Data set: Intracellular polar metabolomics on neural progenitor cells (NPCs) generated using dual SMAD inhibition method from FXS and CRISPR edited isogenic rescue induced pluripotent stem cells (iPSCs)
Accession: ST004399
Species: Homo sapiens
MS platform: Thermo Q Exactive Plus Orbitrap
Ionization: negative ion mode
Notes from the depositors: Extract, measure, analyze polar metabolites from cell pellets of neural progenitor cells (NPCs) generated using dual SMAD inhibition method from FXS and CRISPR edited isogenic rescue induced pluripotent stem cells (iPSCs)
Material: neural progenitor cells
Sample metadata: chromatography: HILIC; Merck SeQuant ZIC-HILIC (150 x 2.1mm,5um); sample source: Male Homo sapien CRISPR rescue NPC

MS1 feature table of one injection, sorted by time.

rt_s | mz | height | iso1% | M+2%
472 | 259.091 | 1.0e5 | - | -
472 | 162.077 | 9.4e4 | - | -
472 | 96.044 | 9.2e4 | - | -
472 | 117.055 | 8.6e4 | - | -
472 | 244.083 | 8.6e4 | - | -
472 | 269.116 | 8.5e4 | - | -
472 | 136.039 | 8.1e4 | - | -
472 | 94.991 | 7.6e4 | - | -
472 | 239.023 | 7.5e4 | - | -
472 | 228.051 | 4.2e5 | - | -
472 | 383.100 | 1.1e5 | - | -
473 | 292.016 | 2.3e5 | - | -
473 | 135.970 | 1.7e5 | - | -
473 | 108.055 | 1.6e5 | - | -
473 | 133.059 | 1.2e5 | - | -
473 | 141.066 | 1.2e5 | - | -
474 | 298.114 | 6.7e5 | - | -
474 | 310.078 | 2.0e5 | - | -
475 | 96.976 | 8.1e5 | - | -
475 | 74.992 | 3.4e5 | - | -
475 | 114.027 | 1.6e5 | - | -
475 | 157.086 | 8.7e4 | - | -
475 | 76.990 | 7.4e4 | - | -
475 | 292.067 | 1.9e5 | - | -
475 | 271.102 | 9.8e4 | - | -
476 | 212.075 | 1.0e5 | - | -
476 | 152.044 | 9.8e4 | - | -
476 | 100.984 | 8.5e4 | - | -
476 | 328.028 | 7.8e4 | - | -
478 | 139.983 | 4.2e5 | - | -
478 | 124.987 | 2.1e5 | - | -
478 | 78.958 | 1.9e5 | - | -
478 | 94.983 | 1.4e5 | - | -
478 | 139.039 | 1.1e5 | - | -
478 | 102.026 | 1.1e5 | - | -
478 | 194.905 | 1.0e5 | - | -
478 | 82.945 | 9.1e4 | - | -
478 | 143.070 | 8.7e4 | - | -
478 | 153.055 | 8.5e4 | - | -
478 | 334.126 | 7.6e4 | - | -
